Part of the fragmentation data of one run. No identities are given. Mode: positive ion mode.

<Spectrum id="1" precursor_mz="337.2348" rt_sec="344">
<mz>337.234 131.000 151.007 149.011 169.016 244.993 167.018 263.000 223.100 259.121 335.189 241.109</mz>
<abundance>999 361 320 203 117 73 49 43 38 37 27 25</abundance>
</Spectrum>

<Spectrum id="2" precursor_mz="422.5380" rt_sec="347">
<mz>131.000 149.010 112.989 393.968 98.976 167.021 134.994 415.973 331.958 413.974 351.962</mz>
<abundance>999 392 156 145 123 116 101 81 55 55 53</abundance>
</Spectrum>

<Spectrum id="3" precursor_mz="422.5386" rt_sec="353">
<mz>131.001 149.011 239.994 112.990 98.974 357.173 167.021 415.032 136.930 221.983 393.968 313.150 415.965 331.158 353.958 95.086 258.004 228.978</mz>
<abundance>999 500 166 163 123 120 112 90 78 76 67 65 65 64 64 61 59 59</abundance>
</Spectrum>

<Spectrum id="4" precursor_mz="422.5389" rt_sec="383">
<mz>131.000 149.012 112.991 349.169 331.158 393.970 132.005 351.951 167.023 317.176 415.959 333.174 82.981</mz>
<abundance>999 398 222 205 117 104 100 89 86 80 70 68 68</abundance>
</Spectrum>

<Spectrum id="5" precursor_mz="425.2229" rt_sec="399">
<mz>351.185 131.001 333.173 149.012 369.197 112.990 352.192 334.173 269.937 306.117 337.178 415.974 98.975 213.077 331.956 413.982 327.184</mz>
<abundance>999 774 645 405 318 228 210 181 101 95 95 88 83 82 81 79 69</abundance>
</Spectrum>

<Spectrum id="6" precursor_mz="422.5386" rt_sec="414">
<mz>130.999 149.010 112.990 98.976 393.973 395.970 353.200 167.021 335.185</mz>
<abundance>999 422 152 105 90 72 69 68 67</abundance>
</Spectrum>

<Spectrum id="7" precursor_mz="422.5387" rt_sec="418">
<mz>131.001 149.011 353.198 335.191 112.989 167.022 82.979 235.101 393.966 86.974 271.119</mz>
<abundance>999 406 380 263 203 172 117 108 105 104 100</abundance>
</Spectrum>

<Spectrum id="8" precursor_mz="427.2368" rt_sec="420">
<mz>353.199 335.189 354.200 269.104 371.210 253.114 251.094 235.098 336.193 307.156 287.116 271.123 131.003 239.095 312.943</mz>
<abundance>999 754 274 198 150 149 133 119 119 107 90 65 63 61 55</abundance>
</Spectrum>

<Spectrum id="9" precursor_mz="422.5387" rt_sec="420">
<mz>131.000 149.012 335.189 353.198 112.991 167.022 98.975 393.972 413.979 415.972</mz>
<abundance>999 465 220 217 177 126 124 123 91 89</abundance>
</Spectrum>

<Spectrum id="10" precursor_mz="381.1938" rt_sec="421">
<mz>289.147 307.157 308.159 290.150 131.000 353.200 291.152 330.177 151.004</mz>
<abundance>999 927 158 129 53 50 47 34 28</abundance>
</Spectrum>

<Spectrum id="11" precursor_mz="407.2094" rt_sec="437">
<mz>315.163 316.167 333.172 334.177 131.002 317.169 149.011</mz>
<abundance>999 213 183 52 47 25 24</abundance>
</Spectrum>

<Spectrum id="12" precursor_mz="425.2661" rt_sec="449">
<mz>131.000 425.268 149.011 112.992</mz>
<abundance>999 492 378 181</abundance>
</Spectrum>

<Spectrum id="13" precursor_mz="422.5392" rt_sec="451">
<mz>131.001 149.011 203.054 112.991</mz>
<abundance>999 765 187 182</abundance>
</Spectrum>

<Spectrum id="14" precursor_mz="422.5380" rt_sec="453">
<mz>131.001 149.013 112.989 365.106</mz>
<abundance>999 418 126 99</abundance>
</Spectrum>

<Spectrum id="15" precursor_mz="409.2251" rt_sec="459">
<mz>317.178 335.189 318.181 336.190 149.024 130.999</mz>
<abundance>999 487 337 155 70 54</abundance>
</Spectrum>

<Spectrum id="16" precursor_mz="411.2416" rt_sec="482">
<mz>337.204 319.194 320.197 338.206 355.223</mz>
<abundance>999 682 243 226 46</abundance>
</Spectrum>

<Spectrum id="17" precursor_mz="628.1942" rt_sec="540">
<mz>355.069 223.062 299.062 356.069 285.007 225.041 281.051 371.100 357.069 266.994 372.101 359.029 224.062 429.086 625.034 297.080 282.049 300.061</mz>
<abundance>999 545 379 248 233 219 185 175 151 142 127 115 79 79 76 70 65 55</abundance>
</Spectrum>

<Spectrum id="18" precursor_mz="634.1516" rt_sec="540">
<mz>634.153 357.071 287.001 225.062 358.062 355.064</mz>
<abundance>999 132 74 64 61 55</abundance>
</Spectrum>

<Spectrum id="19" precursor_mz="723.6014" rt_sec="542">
<mz>723.602</mz>
<abundance>999</abundance>
</Spectrum>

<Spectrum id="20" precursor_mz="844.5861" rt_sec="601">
<mz>844.584 190.903 679.460 447.293 389.250 563.381 152.914 621.427 738.505 186.122 284.815 737.514 795.536 505.327 564.379 622.425</mz>
<abundance>999 73 48 38 33 32 31 31 30 26 25 25 24 24 24 22</abundance>
</Spectrum>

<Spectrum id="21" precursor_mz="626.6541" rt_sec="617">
<mz>623.031 624.036 541.007 190.902 625.036 622.027 559.017 415.964 394.975 540.009 560.029 478.993 365.105 393.972 331.952 624.758 414.984 480.000</mz>
<abundance>999 680 127 120 69 52 47 43 39 37 36 35 34 33 29 29 28 27</abundance>
</Spectrum>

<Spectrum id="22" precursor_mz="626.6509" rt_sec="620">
<mz>623.032 624.034 541.008 190.901 625.031 622.021 560.017 624.424 559.019 456.998 476.988 542.013 478.985 540.001 477.987 191.903 394.972 125.990</mz>
<abundance>999 792 145 109 87 63 53 50 46 44 44 43 42 40 37 33 32 32</abundance>
</Spectrum>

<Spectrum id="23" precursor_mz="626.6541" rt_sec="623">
<mz>623.032 624.035 190.901 541.008 478.993 624.423 559.021 542.010 625.036 476.001 415.970 477.996 287.947 331.951 624.761 414.984 395.971 540.008</mz>
<abundance>999 759 177 142 93 79 70 62 58 56 54 49 49 46 46 44 42 42</abundance>
</Spectrum>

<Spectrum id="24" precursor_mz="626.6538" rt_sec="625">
<mz>623.032 624.033 541.005 190.901 624.418 477.991 559.029 625.041 478.990 413.984 622.032 191.899 542.018 289.941 284.805 456.993 395.970 351.953</mz>
<abundance>999 661 133 120 70 66 60 52 51 48 43 42 41 38 36 35 34 33</abundance>
</Spectrum>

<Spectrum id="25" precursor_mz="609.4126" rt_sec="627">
<mz>609.415 447.295</mz>
<abundance>999 78</abundance>
</Spectrum>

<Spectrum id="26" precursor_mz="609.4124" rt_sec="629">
<mz>609.414 186.120 447.289 371.173</mz>
<abundance>999 46 42 38</abundance>
</Spectrum>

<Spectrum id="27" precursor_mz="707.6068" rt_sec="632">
<mz>707.607 190.900 705.586 365.101 704.718 191.902</mz>
<abundance>999 51 34 25 20 19</abundance>
</Spectrum>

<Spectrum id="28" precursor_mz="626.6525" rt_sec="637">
<mz>623.034 624.033 190.902 409.262 542.004 541.010 191.904 476.989 456.994</mz>
<abundance>999 876 219 106 100 96 71 63 56</abundance>
</Spectrum>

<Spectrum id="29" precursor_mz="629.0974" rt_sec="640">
<mz>629.096 190.899 447.292 389.247 365.105 467.312 158.966 467.817 496.332 505.326 438.287</mz>
<abundance>999 70 42 35 30 28 24 24 23 23 22</abundance>
</Spectrum>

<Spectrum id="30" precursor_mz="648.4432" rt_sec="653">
<mz>648.442 365.103 563.375 496.321 505.337 389.250 409.765 380.246</mz>
<abundance>999 83 37 35 32 27 27 25</abundance>
</Spectrum>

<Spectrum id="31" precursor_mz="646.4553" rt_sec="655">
<mz>467.310 505.334 190.899 563.372 447.291 496.322 380.245 438.288 389.250 621.417 409.272 284.815 140.902 409.773 313.196 157.102</mz>
<abundance>999 993 915 915 851 831 702 696 690 644 580 567 541 528 516 496</abundance>
</Spectrum>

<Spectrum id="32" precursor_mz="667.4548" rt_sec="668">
<mz>667.455 365.106 158.963 447.293 389.249 467.318 226.952 90.975 409.289</mz>
<abundance>999 80 73 53 49 42 42 40 40</abundance>
</Spectrum>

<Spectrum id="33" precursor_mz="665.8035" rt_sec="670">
<mz>158.964 190.899 365.104 226.949 496.332 447.293 467.310 117.088 438.290 409.258 313.200 438.788 90.977 389.247 284.816 342.224 409.776 505.342</mz>
<abundance>999 716 638 591 534 519 462 437 433 376 347 347 326 311 286 283 272 272</abundance>
</Spectrum>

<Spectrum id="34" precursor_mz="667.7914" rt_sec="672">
<mz>667.789 365.104 438.287 409.266 158.962 389.252 505.342 563.375 467.310 621.414 496.326 447.298 380.250 496.841 525.354 467.812 255.155 448.298</mz>
<abundance>999 30 27 26 26 26 25 23 22 22 19 19 18 16 16 15 12 12</abundance>
</Spectrum>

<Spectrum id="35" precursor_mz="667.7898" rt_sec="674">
<mz>667.789 409.270 226.951 621.421 447.294 158.963 438.284 467.308 380.242 505.337 365.105 351.224 525.853 389.259 496.327 380.748 583.394 175.134</mz>
<abundance>999 35 33 32 32 31 29 29 23 23 20 19 19 18 17 16 16 16</abundance>
</Spectrum>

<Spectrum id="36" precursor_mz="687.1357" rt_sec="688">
<mz>687.136 685.436 467.305 438.288 158.962 679.465 216.918 226.951 80.949 409.269 447.301 505.328 190.900 467.818 330.846 621.431 496.827</mz>
<abundance>999 130 50 40 38 37 36 35 34 32 32 31 29 29 27 27 26</abundance>
</Spectrum>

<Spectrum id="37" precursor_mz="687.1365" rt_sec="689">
<mz>687.136 685.439 409.268 158.962 226.952 496.330 389.252 216.926 117.093 90.976 505.325 175.133 351.226 467.810 438.784 380.243 115.075 447.294</mz>
<abundance>999 104 49 47 45 33 28 27 26 24 22 21 21 19 19 19 19 18</abundance>
</Spectrum>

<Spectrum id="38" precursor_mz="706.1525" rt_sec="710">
<mz>706.148 226.950 409.268 158.961 438.292 365.102 496.822 447.299 99.081 400.266 90.975 216.923 467.312 351.227 331.209 380.243 313.202</mz>
<abundance>999 122 75 55 49 47 45 40 38 37 36 34 34 32 29 29 28</abundance>
</Spectrum>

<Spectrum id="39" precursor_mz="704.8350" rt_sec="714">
<mz>226.950 158.963 467.311 380.240 447.296 621.420 679.469 438.288 409.269 389.253 525.849 525.349 438.791 365.104 117.091 496.826 563.382</mz>
<abundance>999 622 557 475 388 388 377 360 319 300 262 254 251 246 232 213 213</abundance>
</Spectrum>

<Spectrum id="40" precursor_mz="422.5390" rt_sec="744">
<mz>131.000 149.011 393.973 112.990 98.976 291.935 167.022 237.882 413.979 100.991 295.877 307.996</mz>
<abundance>999 309 151 93 85 60 54 54 49 45 45 43</abundance>
</Spectrum>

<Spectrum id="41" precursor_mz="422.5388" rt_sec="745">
<mz>131.000 149.011 112.989 98.975 393.973 167.024 331.949 291.941 132.003 415.975 116.984 151.017 279.892 413.977 208.882 309.951</mz>
<abundance>999 365 161 132 108 98 90 80 68 67 55 55 50 50 49 47</abundance>
</Spectrum>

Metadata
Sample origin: Mus musculus
MS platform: maXis
Study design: Untargeted LC-MS/MS metabolomics of mouse samples in a study of e-cigarette vapor exposure.
Sample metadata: extract: methanol; method: C18 reversed-phase UHPLC, positive mode, maXis Impact
Project: SEED - - E-cig
Accession: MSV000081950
